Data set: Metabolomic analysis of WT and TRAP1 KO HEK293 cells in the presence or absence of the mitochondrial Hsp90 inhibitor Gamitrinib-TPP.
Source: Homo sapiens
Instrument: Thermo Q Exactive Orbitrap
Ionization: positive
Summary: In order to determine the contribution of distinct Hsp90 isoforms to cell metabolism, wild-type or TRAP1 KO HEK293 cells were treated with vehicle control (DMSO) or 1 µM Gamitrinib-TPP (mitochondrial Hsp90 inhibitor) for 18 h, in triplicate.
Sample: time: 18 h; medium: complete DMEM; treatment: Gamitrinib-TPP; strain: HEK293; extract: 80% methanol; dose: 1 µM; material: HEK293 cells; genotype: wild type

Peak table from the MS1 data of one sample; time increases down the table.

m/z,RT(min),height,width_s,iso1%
204.994,6.23,3.0e4,63,-
147.998,6.25,1.6e4,98,-
175.045,6.27,3.4e4,16,-
207.081,6.29,4.9e4,21,-
126.066,6.29,4.2e4,25,-
152.071,6.29,4.2e4,23,-
610.260,6.29,2.7e4,22,56
244.932,6.32,3.8e4,128,-
216.072,6.32,3.2e4,13,-
226.988,6.32,2.8e4,58,-
197.027,6.32,2.4e4,16,-
159.065,6.34,6.0e4,16,-
232.049,6.34,2.0e4,14,-
180.978,6.34,2.0e4,85,-
296.918,6.34,1.6e4,87,-
219.136,6.36,8.7e4,14,-
85.028,6.36,4.4e4,14,-
286.996,6.36,3.3e4,62,-
189.123,6.36,3.1e4,17,-
160.901,6.36,2.7e4,140,-
288.030,6.36,2.6e4,49,-
256.095,6.36,2.3e4,13,-
173.078,6.36,1.9e4,78,-
181.047,6.36,1.8e4,14,-
218.124,6.38,5.7e4,13,20
189.073,6.38,5.3e4,16,-
271.074,6.42,6.2e4,13,-
338.884,6.42,3.3e4,75,-
234.918,6.42,3.2e4,91,-
304.008,6.42,2.6e4,57,-
444.894,6.42,2.5e4,104,-
304.899,6.42,2.3e4,94,-
607.268,6.42,2.0e4,39,-
330.008,6.42,1.7e4,48,-
150.128,6.42,1.6e4,59,-
322.910,6.45,9.6e4,119,20
146.118,6.45,6.7e4,18,-
241.154,6.47,3.9e4,27,-
215.139,6.47,3.2e4,13,-
220.971,6.47,2.6e4,84,-
225.083,6.49,5.4e4,19,-
321.913,6.49,2.8e4,93,-
184.920,6.51,3.2e4,99,-
184.057,6.54,8.4e4,19,-
146.926,6.54,1.8e4,111,-
229.155,6.56,8.4e4,16,11
200.034,6.56,4.6e4,19,-
203.062,6.56,2.8e4,12,-
225.033,6.58,6.8e4,19,-
241.060,6.58,3.5e4,19,-
209.102,6.58,1.7e4,50,-
302.974,6.60,2.0e4,69,-
210.957,6.63,2.3e4,68,-
200.128,6.67,2.1e4,50,-
247.004,6.69,1.9e5,81,15
144.927,6.69,1.8e5,143,-
168.946,6.69,9.4e4,99,-
253.986,6.69,1.8e4,16,-
262.982,6.72,8.3e4,68,-
208.001,6.72,2.4e4,16,-
231.084,6.72,2.1e4,66,-
470.213,6.72,2.1e4,12,-
286.090,6.72,1.8e4,16,-
238.012,6.74,9.4e4,16,-
329.007,6.74,6.7e4,60,-
207.081,6.74,4.2e4,12,-
152.071,6.74,3.5e4,13,-
179.994,6.74,2.9e4,83,-
259.994,6.74,1.9e4,12,-
278.903,6.74,1.8e4,96,-
322.989,6.74,1.6e4,11,-
112.051,6.76,8.2e4,22,-
228.098,6.76,5.3e4,24,-
189.970,6.76,2.9e4,127,-
178.086,6.78,2.2e5,19,10
180.102,6.78,6.0e4,17,-
250.080,6.78,2.1e4,22,-
352.968,6.78,1.7e4,52,-
344.983,6.83,2.5e4,42,-
270.965,6.83,1.8e4,60,-
207.028,6.87,2.1e4,80,-
223.009,6.87,2.0e4,99,-
136.062,6.94,2.3e5,37,-
144.102,6.94,2.1e5,22,9
103.054,6.94,4.0e4,8,-
680.296,6.94,2.3e4,23,-
112.087,6.94,1.9e4,88,-
88.076,6.96,2.4e5,29,5
368.039,6.96,4.7e4,15,-
316.014,6.96,4.0e4,19,-
260.160,6.96,2.9e4,14,-
266.016,6.96,2.6e4,18,-
434.064,6.96,2.3e4,9,-
293.056,6.96,1.8e4,14,-
327.008,6.96,1.6e4,61,-
311.085,6.98,1.5e5,18,22
139.098,6.98,1.1e5,6,-
250.042,6.98,9.7e4,19,-
270.058,6.98,7.9e4,18,-
189.123,6.98,6.7e4,15,-
152.071,6.98,5.1e4,11,-
111.092,6.98,2.2e4,119,-
154.061,6.98,2.1e4,57,-
270.005,6.98,2.0e4,16,-
171.101,6.98,1.9e4,28,-
352.061,7.00,8.4e4,19,24
268.008,7.00,5.0e4,19,-
166.106,7.00,4.5e4,10,-
308.027,7.00,3.0e4,16,-
166.029,7.00,2.1e4,6,-
208.081,7.00,1.8e4,14,-
310.051,7.00,1.8e4,13,-
104.071,7.02,2.6e5,61,-
295.027,7.02,8.8e4,18,-
166.075,7.02,8.5e4,15,-
166.100,7.02,5.3e4,16,-
482.088,7.02,3.7e4,14,-
437.103,7.02,2.5e4,13,-
539.122,7.02,1.9e4,13,-
326.028,7.02,1.9e4,9,-
167.083,7.04,2.1e5,15,-
391.094,7.04,1.1e5,14,17
518.213,7.04,9.5e4,11,43
540.195,7.04,8.0e4,11,41
416.143,7.04,6.7e4,15,38
394.161,7.04,5.6e4,11,-
410.138,7.04,5.6e4,12,-
148.075,7.04,3.8e4,16,-
479.114,7.04,3.7e4,11,-
188.068,7.04,3.6e4,11,-
473.096,7.04,3.5e4,13,-
481.093,7.04,2.6e4,14,-
432.120,7.04,2.6e4,10,-
136.089,7.04,2.2e4,88,-
311.001,7.04,2.0e4,18,-
289.103,7.06,2.4e5,15,18
131.049,7.06,2.3e5,14,13
149.060,7.06,2.1e5,14,14
226.024,7.06,1.9e5,16,10
144.081,7.06,1.4e5,12,-
103.087,7.06,1.2e5,203,-
118.065,7.06,9.7e4,15,-
103.054,7.06,8.1e4,11,-
264.054,7.06,7.8e4,16,-
286.036,7.06,7.3e4,16,-
562.175,7.06,7.3e4,10,40
251.076,7.06,7.2e4,14,-
584.172,7.06,6.7e4,11,29
413.155,7.06,5.8e4,13,29
457.119,7.06,5.7e4,14,35
413.084,7.06,5.3e4,13,-
248.076,7.06,5.0e4,15,-
77.038,7.06,4.3e4,13,-
556.172,7.06,4.0e4,10,-
435.137,7.06,3.3e4,10,-
534.191,7.06,3.3e4,7,-
172.097,7.06,2.8e4,15,-
531.996,7.06,2.7e4,15,-
104.062,7.06,2.5e4,11,-
455.069,7.06,2.4e4,11,-
155.081,7.06,2.4e4,94,-
141.091,7.06,2.3e4,43,-
126.022,7.06,2.2e4,55,-
153.138,7.06,2.0e4,33,-
283.983,7.06,1.8e4,11,-
330.037,7.06,1.7e4,14,-
127.073,7.08,2.2e5,22,-
292.053,7.08,1.4e5,19,-
369.112,7.08,6.3e4,14,28
327.063,7.08,6.1e4,18,-
578.154,7.08,5.8e4,13,-
76.076,7.08,5.1e4,14,-
286.086,7.08,4.9e4,15,-
199.001,7.08,4.7e4,206,-
172.075,7.08,4.3e4,14,-
174.160,7.08,4.2e4,20,-
107.049,7.08,4.0e4,15,-
305.081,7.08,3.9e4,16,-
91.054,7.08,3.4e4,14,-
243.170,7.08,3.2e4,10,-
151.087,7.08,2.6e4,81,-
142.035,7.08,2.4e4,24,-
250.178,7.08,2.0e4,16,-
213.123,7.08,1.7e4,23,-
166.080,7.10,2.7e5,14,-
148.097,7.10,1.5e5,14,-
150.077,7.10,1.0e5,16,-
148.042,7.10,4.6e4,11,-
200.997,7.10,2.5e4,19,-
151.073,7.10,2.2e4,9,-
153.102,7.10,2.1e4,25,-
164.107,7.10,2.1e4,96,-
245.059,7.10,2.0e4,14,-
168.065,7.10,1.9e4,7,-
139.098,7.12,1.8e5,14,-
160.097,7.12,4.8e4,25,-
212.118,7.12,4.0e4,35,-
506.211,7.12,3.9e4,6,-
164.070,7.12,3.7e4,14,-
487.989,7.12,3.5e4,16,-
528.193,7.12,3.5e4,6,-
484.229,7.12,3.3e4,9,-
332.045,7.12,2.1e4,18,-
132.095,7.14,2.0e5,15,-
245.149,7.14,3.3e4,11,-
370.154,7.14,3.2e4,12,-
544.170,7.14,2.3e4,6,-
191.048,7.14,1.9e4,9,-
185.092,7.14,1.7e4,51,-
82.945,7.14,1.7e4,10,-
153.066,7.14,1.7e4,52,-
382.158,7.17,4.6e4,10,-
357.109,7.17,4.2e4,10,-
237.087,7.17,4.2e4,12,-
376.154,7.17,3.6e4,14,-
423.135,7.17,3.0e4,7,-
439.111,7.17,2.7e4,5,-
184.133,7.17,1.7e4,6,-
143.118,7.17,1.6e4,9,-
363.126,7.19,1.1e5,11,-
106.086,7.19,1.1e5,19,-
258.170,7.19,6.8e4,98,-
172.116,7.19,5.7e4,60,-
164.067,7.19,3.7e4,58,-
379.171,7.19,3.7e4,11,-
335.127,7.19,3.2e4,7,-
401.153,7.19,2.7e4,7,-
132.065,7.19,2.7e4,5,-
177.991,7.19,2.6e4,14,-
361.124,7.19,2.4e4,7,-
222.112,7.19,2.1e4,12,-
200.176,7.21,1.2e5,14,-
134.027,7.21,6.7e4,14,-
79.990,7.21,5.5e4,47,-
360.176,7.21,3.3e4,9,-
117.102,7.21,2.2e4,11,-
170.081,7.21,2.0e4,9,-
132.110,7.23,1.3e5,15,-
175.119,7.23,4.8e4,27,-
472.227,7.23,4.6e4,9,-
450.244,7.23,4.5e4,11,-
494.208,7.23,4.5e4,7,-
383.146,7.23,2.1e4,10,-
416.260,7.25,1.1e5,11,-
192.040,7.25,8.4e4,14,-
257.116,7.25,8.3e4,15,-
326.192,7.25,7.4e4,12,33
85.028,7.25,7.0e4,6,-
157.134,7.25,3.8e4,27,-
123.100,7.25,3.2e4,17,-
329.142,7.27,1.5e5,14,15
342.170,7.27,1.5e5,10,-
364.151,7.27,9.9e4,11,-
348.174,7.27,9.0e4,12,-
217.092,7.27,8.8e4,12,-
177.069,7.27,8.6e4,14,-
460.224,7.27,8.6e4,10,37
152.070,7.27,6.3e4,19,-
367.169,7.27,6.1e4,14,-
167.031,7.27,3.2e4,10,-
432.237,7.27,3.1e4,11,-
345.187,7.29,1.4e5,12,21
278.102,7.29,6.1e4,39,-
476.201,7.29,4.2e4,7,-
75.031,7.29,3.8e4,9,-
134.060,7.29,3.1e4,20,-
252.101,7.29,3.0e4,10,-
127.075,7.29,1.8e4,58,-
202.107,7.31,1.7e5,15,7
205.121,7.31,1.1e5,15,-
184.097,7.31,9.0e4,15,-
373.182,7.31,8.4e4,12,30
438.242,7.31,8.4e4,12,33
162.076,7.31,4.2e4,15,-
411.142,7.31,3.6e4,15,-
361.164,7.31,3.4e4,11,-
145.050,7.31,3.3e4,14,-
417.262,7.31,3.3e4,10,-
240.065,7.31,3.3e4,7,-
307.044,7.33,2.6e5,11,15
258.074,7.33,2.0e5,9,-
332.096,7.33,7.4e4,11,-
118.081,7.33,6.9e4,10,-
85.028,7.33,6.3e4,10,-
405.128,7.33,5.5e4,11,-
215.139,7.33,5.4e4,32,-
293.128,7.33,2.6e4,14,-
548.240,7.33,2.5e4,6,-
127.123,7.33,2.3e4,14,-
143.118,7.33,2.2e4,28,-
186.112,7.35,2.5e5,15,-
269.088,7.35,1.6e5,14,9
395.164,7.35,8.3e4,11,-
346.073,7.35,4.6e4,12,-
250.051,7.35,4.4e4,30,-
417.158,7.35,3.6e4,11,-
373.321,7.35,2.4e4,12,-
321.202,7.35,2.3e4,7,-
175.108,7.35,2.2e4,12,-
176.139,7.37,2.5e5,15,-
118.082,7.37,9.3e4,9,-
368.055,7.37,7.1e4,15,-
204.139,7.37,4.5e4,15,-
322.040,7.37,3.7e4,12,-
483.192,7.37,2.7e4,9,-
446.032,7.37,2.2e4,11,-
118.093,7.37,1.9e4,9,-
156.042,7.39,1.9e5,12,-
280.056,7.39,5.7e4,14,-
304.074,7.39,4.6e4,11,-
346.084,7.39,4.5e4,11,-
235.165,7.39,4.3e4,8,-
340.068,7.39,3.4e4,9,-
349.059,7.39,3.3e4,14,-
155.081,7.39,2.5e4,16,-
505.174,7.39,2.2e4,5,-
204.994,7.39,2.1e4,10,-
256.175,7.39,1.9e4,19,-
299.091,7.41,5.1e4,14,-
283.114,7.41,4.6e4,9,-
220.129,7.41,3.3e4,6,-
187.116,7.41,2.8e4,9,-
120.102,7.41,2.3e4,17,-
302.108,7.41,2.1e4,5,-
167.101,7.41,1.8e4,59,-
209.092,7.43,9.4e4,15,-
324.090,7.43,5.5e4,12,-
119.083,7.43,5.0e4,14,-
265.085,7.43,4.6e4,15,-
177.143,7.43,2.6e4,11,-
313.051,7.43,2.3e4,10,-
184.920,7.43,2.2e4,14,-
171.138,7.43,1.8e4,10,-
207.081,7.45,6.6e4,52,-
304.008,7.45,2.9e4,8,-
226.988,7.45,2.4e4,14,-
234.918,7.45,2.1e4,11,-
208.081,7.45,2.0e4,15,-
218.033,7.45,1.8e4,19,-
84.057,7.45,1.8e4,15,-
315.166,7.48,1.6e5,10,12
305.124,7.48,1.0e5,19,17
329.006,7.48,4.3e4,15,-
190.097,7.48,2.2e4,20,-
272.185,7.48,2.1e4,19,-
394.063,7.48,2.1e4,10,-
249.001,7.48,2.1e4,8,-
78.956,7.50,3.2e4,21,-
192.102,7.50,2.7e4,14,-
310.128,7.50,2.0e4,10,-
184.057,7.50,2.0e4,11,-
320.075,7.50,1.7e4,29,-
147.998,7.50,1.6e4,38,-
400.080,7.52,4.1e4,18,-
220.069,7.52,3.0e4,10,-
221.092,7.52,2.8e4,15,-
366.917,7.52,2.6e4,29,-
227.037,7.52,1.7e4,9,-
154.086,7.52,1.7e4,24,-
128.082,7.52,1.6e4,32,-
358.070,7.52,1.6e4,10,-
280.075,7.52,1.6e4,9,-
155.054,7.54,9.3e4,16,-
232.032,7.54,2.9e4,34,-
239.139,7.54,2.9e4,53,-
186.039,7.54,2.1e4,7,-
141.102,7.54,1.9e4,19,-
230.113,7.54,1.9e4,9,-
129.128,7.54,1.7e4,10,-
176.029,7.56,9.6e4,13,-
180.077,7.56,6.8e4,10,-
334.054,7.56,6.7e4,27,-
132.115,7.56,5.5e4,12,-
282.030,7.56,4.1e4,19,-
188.128,7.56,3.1e4,67,-
274.043,7.56,2.5e4,19,-
251.068,7.56,2.5e4,18,-
319.079,7.56,2.4e4,13,-
87.055,7.56,2.0e4,15,-
140.082,7.56,2.0e4,14,-
166.048,7.56,1.9e4,37,-
151.073,7.56,1.8e4,25,-
276.067,7.56,1.6e4,14,-
261.043,7.58,5.9e4,16,-
180.044,7.58,3.3e4,33,-
346.189,7.58,3.2e4,10,-
94.045,7.58,3.1e4,16,-
435.106,7.58,2.5e4,9,-
363.117,7.58,2.3e4,9,-
115.050,7.58,2.0e4,24,-
487.130,7.58,2.0e4,15,-
87.093,7.58,1.9e4,11,-
154.061,7.58,1.9e4,10,-
200.997,7.58,1.8e4,64,-
146.118,7.58,1.8e4,73,-
236.021,7.58,1.7e4,14,-
226.086,7.58,1.7e4,13,-
140.002,7.60,1.8e5,163,-
438.242,7.60,1.1e5,11,30
301.150,7.60,9.9e4,15,-
